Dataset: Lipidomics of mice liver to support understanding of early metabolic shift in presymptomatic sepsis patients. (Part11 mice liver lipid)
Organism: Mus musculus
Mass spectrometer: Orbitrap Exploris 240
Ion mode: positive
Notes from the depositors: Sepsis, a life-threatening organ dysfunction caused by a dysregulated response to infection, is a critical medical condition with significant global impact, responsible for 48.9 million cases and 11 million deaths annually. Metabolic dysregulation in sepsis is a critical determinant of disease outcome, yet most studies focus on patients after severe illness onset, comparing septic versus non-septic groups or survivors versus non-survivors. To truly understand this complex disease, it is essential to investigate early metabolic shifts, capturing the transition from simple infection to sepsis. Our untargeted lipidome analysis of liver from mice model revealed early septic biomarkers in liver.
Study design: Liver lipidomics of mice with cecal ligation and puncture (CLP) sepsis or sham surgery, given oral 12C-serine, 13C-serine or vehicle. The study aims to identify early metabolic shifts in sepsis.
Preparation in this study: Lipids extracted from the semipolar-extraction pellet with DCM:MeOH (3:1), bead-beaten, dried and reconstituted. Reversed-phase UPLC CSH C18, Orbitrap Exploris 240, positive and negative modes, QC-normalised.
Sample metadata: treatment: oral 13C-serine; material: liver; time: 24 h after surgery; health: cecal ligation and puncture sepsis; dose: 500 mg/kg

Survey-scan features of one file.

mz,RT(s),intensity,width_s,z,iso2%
773.274,862,3.6e5,5,1,35
732.581,862,3.2e5,5,-,-
1271.254,862,2.4e5,11,1,-
868.555,862,2.1e5,3,1,-
745.549,862,1.8e5,5,1,-
806.586,862,1.8e5,3,-,-
626.235,862,1.5e5,45,-,-
922.770,862,1.5e5,30,-,-
660.489,862,1.3e5,36,-,-
778.915,862,1.3e5,15,-,-
284.331,862,1.3e5,11,-,-
1292.216,863,7.8e5,3,1,59
656.583,863,3.0e5,10,1,-
682.691,863,2.7e5,3,-,-
955.757,863,1.7e5,11,-,-
680.667,863,1.6e5,3,-,-
589.556,863,1.5e5,3,-,-
684.613,863,1.3e5,14,-,-
660.569,864,6.7e5,5,1,27
812.697,864,4.4e5,4,1,-
681.690,864,3.7e5,4,-,-
834.680,864,3.4e5,3,1,-
712.644,864,2.1e5,7,1,-
774.562,864,1.8e5,4,-,-
667.670,864,1.3e5,3,-,-
701.193,864,1.3e5,17,-,-
934.344,864,3.5e5,3,1,78
671.561,864,2.5e5,3,-,-
720.540,864,1.4e5,14,-,-
1267.262,866,4.0e5,27,1,90
1206.293,866,2.2e5,9,1,-
906.259,866,1.7e5,3,1,-
1057.276,866,4.7e5,5,1,62
712.579,866,3.3e5,5,1,-
1070.329,867,1.2e6,3,1,89
1396.408,867,9.4e5,4,1,-
1410.415,867,8.0e5,4,1,-
288.922,867,7.7e5,237,-,-
1409.410,867,4.6e5,4,-,-
1390.312,867,4.3e5,4,1,90
1056.276,867,4.0e5,5,-,-
1389.310,867,3.0e5,4,-,-
1370.164,867,2.6e5,3,-,-
1370.208,867,2.2e5,3,-,-
1395.396,867,2.2e5,4,-,-
576.535,867,2.0e5,18,-,-
1369.165,867,1.9e5,3,-,-
1370.602,867,1.9e5,3,-,-
350.892,867,1.6e5,80,-,-
661.538,867,1.6e5,15,-,-
223.064,867,1.5e5,88,-,-
569.434,868,3.9e5,9,1,-
626.591,869,1.2e5,3,-,-
830.698,872,2.5e5,7,1,-
1323.322,872,3.2e5,7,-,-
268.219,872,1.4e5,7,-,-
906.259,873,8.6e5,4,1,87
672.626,873,7.5e5,5,1,-
563.422,873,4.3e5,5,1,-
723.734,873,3.0e5,4,-,-
724.737,873,2.5e5,4,1,-
963.323,873,2.1e5,3,1,-
650.645,874,1.2e6,5,1,28
201.164,874,7.6e5,4,1,-
1071.907,874,3.8e5,4,1,36
547.449,874,2.4e5,3,-,-
1322.321,874,2.3e5,9,-,-
704.517,874,1.4e5,13,1,-
796.581,874,1.4e5,5,-,-
1034.678,874,1.4e5,7,-,-
227.180,874,3.8e5,4,-,-
1266.262,874,3.5e5,20,-,-
1324.322,874,3.1e5,8,1,48
1270.258,874,2.6e5,28,-,-
214.172,874,1.5e5,3,-,-
702.214,874,1.3e5,11,-,-
1244.436,875,1.1e6,3,-,-
1217.402,875,2.7e5,3,1,63
726.639,875,2.2e5,3,1,-
890.319,875,2.2e5,3,1,-
624.629,875,2.1e5,4,-,-
731.594,875,2.1e5,4,-,-
1216.399,875,1.9e5,3,-,-
272.944,875,1.8e5,39,-,-
1229.401,876,2.7e5,3,1,99
705.579,876,4.1e5,3,-,-
700.627,876,2.2e5,5,1,-
589.438,876,1.8e5,5,-,-
1262.367,876,1.7e5,4,1,105
721.552,876,1.4e5,4,-,-
550.475,877,3.6e5,4,1,-
1206.302,877,3.2e5,6,1,89
662.646,877,3.1e5,5,1,26
684.628,877,3.0e5,4,1,-
1205.314,877,2.5e5,3,-,-
1204.313,877,1.6e5,3,-,-
735.735,877,1.5e5,3,-,-
736.736,877,1.3e5,3,-,-
709.718,879,7.8e5,4,1,24
618.619,879,6.9e5,5,1,18
674.585,879,3.3e5,4,1,-
695.703,879,1.4e5,3,1,-
1469.423,880,1.4e5,4,-,-
1498.465,880,7.9e5,4,1,-
1470.427,880,5.1e5,4,1,-
1484.432,880,4.7e5,4,1,-
1464.330,880,2.6e5,4,1,100
1483.428,880,2.3e5,5,-,-
1463.329,880,1.7e5,3,-,-
1444.638,880,1.3e5,3,-,-
1444.165,880,1.3e5,3,1,-
1444.213,880,1.2e5,3,-,-
1144.347,884,5.2e5,3,1,-
1008.364,885,2.6e5,4,1,80
607.566,886,1.0e6,4,1,13
684.651,886,8.0e5,4,1,16
670.634,886,7.0e5,4,1,-
698.666,886,3.8e5,4,1,-
715.546,886,3.7e5,4,1,-
341.305,886,3.3e5,4,-,-
705.517,886,2.2e5,5,1,-
732.540,886,1.9e5,4,-,-
777.516,886,1.5e5,3,-,-
668.619,886,1.4e5,5,-,-
1288.102,886,1.2e5,3,-,-
631.563,886,1.9e5,5,1,-
625.577,886,1.8e5,3,1,-
846.293,886,1.8e5,5,1,64
783.532,886,1.3e5,3,-,-
798.639,890,2.1e5,6,1,-
908.791,890,1.9e5,5,1,-
913.747,890,1.6e5,15,1,-
1319.456,890,6.9e5,3,1,71
1318.455,890,4.9e5,3,-,-
802.389,890,3.4e5,4,1,19
1324.323,890,1.9e5,7,-,-
1303.419,890,1.8e5,3,1,-
1370.183,890,1.5e5,3,1,37
1290.415,890,1.3e5,3,1,101
683.595,891,3.5e5,4,-,-
678.639,891,2.5e5,4,1,-
661.612,891,1.5e5,3,-,-
1458.231,891,1.4e5,11,1,-
676.662,891,1.2e5,5,-,-
269.226,892,3.9e5,4,1,-
657.580,892,4.9e5,5,1,-
673.555,892,2.0e5,4,-,-
740.676,892,1.2e5,12,1,-
981.279,893,5.0e5,4,1,55
980.278,893,4.8e5,4,-,-
738.617,893,3.8e5,3,1,-
635.598,893,2.0e5,4,1,-
689.569,893,1.4e5,12,-,-
723.734,894,1.3e6,4,1,25
632.634,894,9.7e5,4,1,18
688.601,894,4.8e5,4,1,25
709.719,894,2.3e5,4,1,-
803.591,894,1.5e5,14,-,-
789.574,895,1.2e5,7,-,-
732.617,896,8.6e5,6,1,15
788.678,896,5.2e5,7,1,-
800.716,896,4.8e5,7,1,27
786.701,896,4.6e5,5,1,-
753.545,896,4.4e5,7,1,-
278.893,896,2.7e5,56,-,-
724.535,896,1.3e5,8,-,-
1420.169,896,1.3e5,4,1,-
757.648,897,3.3e5,9,-,-
1308.218,897,3.0e5,4,1,-
1365.280,897,1.5e5,4,1,76
766.562,897,1.4e5,5,-,-
793.614,898,1.4e5,3,-,-
840.686,898,9.8e5,3,-,-
816.603,898,3.2e5,4,-,-
794.620,898,2.3e5,3,-,-
1400.266,898,1.7e5,7,-,-
1218.366,899,3.6e5,3,1,-
748.545,899,1.2e5,14,-,-
1464.991,900,1.4e5,4,1,48
620.707,901,1.7e5,3,-,-
1083.384,902,2.4e5,3,-,-
764.569,903,2.5e5,5,-,-
906.774,903,2.1e5,4,-,-
811.104,903,1.5e5,3,-,-
687.505,903,1.5e5,7,-,-
652.660,903,1.4e5,4,-,-
720.873,904,2.5e5,5,-,-
782.578,904,2.0e5,7,-,-
796.585,904,1.9e5,6,-,-
690.502,904,1.8e5,5,-,-
332.331,904,1.7e5,17,-,-
819.568,904,1.7e5,5,-,-
533.280,904,1.7e5,15,-,-
798.592,904,1.6e5,10,-,-
492.884,904,1.5e5,7,-,-
950.801,904,1.2e5,6,-,-
1035.681,904,1.2e5,17,-,-
1393.474,904,5.3e5,4,1,84
826.670,904,4.8e5,5,1,-
759.569,904,4.1e5,5,-,-
882.733,904,3.9e5,4,1,-
1392.473,904,3.8e5,4,-,-
743.547,904,2.4e5,5,-,-
220.935,904,2.4e5,98,-,-
885.598,904,2.1e5,3,-,-
739.887,904,2.1e5,5,-,-
896.750,904,2.0e5,5,-,-
1399.267,904,1.9e5,13,-,-
584.473,904,1.8e5,41,-,-
1007.727,904,1.8e5,6,-,-
801.586,904,1.7e5,7,-,-
227.449,904,1.6e5,5,-,-
778.915,904,1.6e5,16,-,-
638.691,904,1.5e5,5,-,-
644.494,904,1.4e5,55,-,-
740.221,904,1.3e5,16,-,-
203.086,905,7.0e5,3,-,-
853.681,905,7.0e5,7,-,-
614.484,905,2.5e5,55,-,-
750.555,905,2.3e5,7,-,-
713.549,905,2.3e5,3,-,-
762.560,905,2.0e5,6,-,-
636.478,905,2.0e5,6,-,-
859.627,905,1.8e5,7,-,-
920.312,905,1.8e5,5,-,-
724.042,905,1.8e5,9,-,-
628.499,905,1.8e5,6,-,-
658.510,905,1.6e5,7,-,-
203.166,905,1.5e5,3,-,-
855.760,905,1.5e5,5,-,-
836.957,905,1.3e5,9,-,-
521.328,905,1.2e5,10,-,-
798.264,906,2.1e5,6,-,-
753.060,906,1.9e5,9,-,-
921.311,906,1.8e5,3,-,-
782.081,906,1.6e5,9,-,-
418.880,906,1.3e5,16,-,-
911.728,906,1.3e5,9,-,-
759.899,906,2.2e5,3,-,-
565.354,907,1.7e5,11,-,-
664.661,907,1.2e5,3,-,-
552.490,908,5.9e5,4,1,-
875.652,908,2.9e5,5,-,-
926.760,908,2.5e5,4,-,-
898.727,908,1.8e5,3,-,-
1400.267,908,1.3e5,4,1,-
1040.771,909,1.7e5,3,1,-
1491.009,909,1.6e5,4,1,-
1061.701,909,1.4e5,3,1,-
1045.725,910,1.2e5,3,1,-
1054.297,910,3.4e5,4,1,103
1445.945,910,3.3e5,5,1,38
1440.991,911,1.0e6,6,1,40
1423.965,911,1.5e5,5,1,-
716.522,912,1.4e5,12,-,-
740.676,912,1.3e5,14,1,-
1449.980,912,1.2e6,4,1,44
757.649,912,6.5e5,5,-,-
936.822,912,2.7e5,7,1,36
992.884,912,2.4e5,5,1,-
1293.386,912,2.2e5,3,1,91
685.613,912,2.2e5,5,1,-
964.852,912,1.9e5,4,1,-
637.613,912,1.6e5,5,-,-
1292.383,912,1.5e5,3,-,-
726.662,912,1.4e5,3,-,-
1006.720,912,1.3e5,35,-,-
1034.679,912,1.3e5,48,-,-
760.646,912,1.3e5,7,-,-
944.828,912,1.2e5,8,1,-
680.657,912,1.2e5,3,-,-
1493.939,913,5.3e5,5,1,48
599.503,913,3.4e5,3,1,-
659.595,913,2.4e5,6,1,-
670.635,913,2.4e5,3,1,-
675.593,913,2.4e5,4,1,-
1487.931,913,2.1e5,5,1,62
710.394,913,2.1e5,7,1,-
691.563,913,1.6e5,3,-,-
774.568,913,1.6e5,4,-,-
663.629,913,1.4e5,3,-,-
743.633,913,1.4e5,5,-,-
473.378,913,1.4e5,7,-,-
941.782,914,1.7e5,9,1,-
906.850,915,1.5e5,7,1,-
841.246,915,1.4e5,4,2,-
908.791,915,1.2e5,11,1,-
966.755,916,5.0e5,4,1,25
971.710,916,2.9e5,4,1,39
987.683,916,2.7e5,4,1,36
1466.492,916,2.2e5,4,-,-
994.788,916,1.5e5,3,1,-
1022.816,916,1.3e5,3,1,-
1467.494,917,3.4e5,4,1,86
1493.022,917,3.3e5,5,1,-
708.629,917,2.1e5,4,1,-
1016.771,917,1.7e5,4,1,-
657.523,917,1.5e5,5,-,-
1157.403,917,1.8e5,3,1,55
1156.403,917,1.3e5,3,-,-
712.645,919,2.6e5,13,1,-
717.600,919,1.7e5,10,1,-
768.708,919,1.4e5,12,1,-
916.739,919,3.0e5,4,1,28
937.668,919,2.3e5,4,1,31
921.696,919,2.1e5,4,1,-
998.817,922,1.7e5,7,1,26
995.331,922,1.4e5,5,1,45
994.331,922,1.2e5,6,-,-
875.652,923,1.4e5,6,-,-
1048.834,923,7.4e5,5,1,32
870.696,923,3.0e5,4,1,-
926.759,923,3.0e5,4,1,25
1034.818,924,5.7e5,5,1,28
942.754,924,5.1e5,6,1,29
1443.007,924,2.9e5,5,1,31
765.093,924,1.2e5,3,-,-
878.757,925,6.3e5,4,2,-
1020.801,925,5.1e5,5,1,30
947.710,925,3.5e5,7,1,31
878.255,925,3.2e5,4,-,-
1128.315,925,3.2e5,4,1,86
963.684,925,3.2e5,7,1,43
984.801,925,1.4e5,6,1,-
1473.976,926,6.6e5,5,1,43
1451.995,926,3.0e5,4,1,36
1495.951,926,1.5e5,5,1,54
816.707,927,1.9e5,7,1,-
648.738,927,1.7e5,4,1,-
1484.449,928,6.8e5,4,1,-
1495.038,928,1.8e5,5,1,-
623.002,928,1.8e5,4,2,-
821.662,928,1.4e5,5,1,-
845.663,930,1.2e5,4,-,-
840.706,931,1.4e5,5,1,-
1015.715,931,2.9e5,5,1,45
999.742,931,2.8e5,4,1,-
989.699,932,1.0e6,5,1,31
973.726,932,1.0e6,5,1,27
1024.832,932,5.5e5,5,1,31
994.786,932,4.7e5,4,1,-
996.799,932,4.2e5,4,1,-
1010.817,932,3.5e5,4,1,33
1050.848,932,1.3e5,3,1,-
847.676,933,1.3e5,10,1,-
947.710,933,3.0e5,5,1,-
842.722,933,2.1e5,9,1,-
915.765,934,9.7e5,3,2,-
868.738,934,9.7e5,4,1,-
873.694,934,6.5e5,4,1,-
915.265,934,4.8e5,4,-,-
942.754,934,3.6e5,5,1,-
897.698,934,2.9e5,7,-,-
913.668,934,2.8e5,7,1,-
963.684,934,2.5e5,5,-,-
919.262,934,1.5e5,3,-,-
481.413,934,1.4e5,3,2,-
897.772,934,1.2e5,5,-,-
889.668,935,4.5e5,4,1,24
892.739,935,4.5e5,7,1,-
924.801,935,4.0e5,5,1,31
910.785,935,1.7e5,4,1,42
898.780,935,1.2e5,17,-,-
949.801,935,1.3e5,6,-,-
887.651,936,1.2e5,4,-,-
923.710,937,9.5e5,5,1,-
939.684,937,8.5e5,5,1,-
960.801,937,3.4e5,5,1,-
866.723,937,2.1e5,7,1,-
898.702,937,2.0e5,6,-,-
934.880,937,1.6e5,9,1,-
1068.350,937,1.6e5,4,1,87
871.679,937,1.2e5,4,-,-
936.801,937,2.1e5,3,-,-
922.785,938,3.2e5,4,-,-
1202.333,938,2.3e5,3,1,-
952.824,938,1.4e5,5,-,-
1014.846,938,1.3e5,4,-,-
728.533,938,1.2e5,7,-,-
782.575,938,1.2e5,8,-,-
985.796,939,2.8e5,5,-,-
724.535,939,1.3e5,21,-,-
1471.038,939,4.4e5,5,1,50
1475.992,939,1.5e5,5,1,-
811.104,939,1.4e5,17,-,-
720.539,939,1.3e5,17,-,-
733.544,939,1.2e5,4,-,-
880.717,941,1.1e6,4,1,19
1024.832,941,8.9e5,4,1,42
936.781,941,5.8e5,4,1,22
1050.849,941,4.6e5,4,1,-
885.673,941,4.4e5,4,1,-
908.748,941,2.4e5,4,1,-
901.648,941,2.3e5,4,1,-
922.769,941,2.3e5,3,-,-
999.742,941,9.3e5,4,1,30
1015.715,941,8.9e5,5,1,37
1010.816,941,4.8e5,3,1,-
752.634,941,3.4e5,4,1,-
1036.832,941,3.1e5,4,1,31
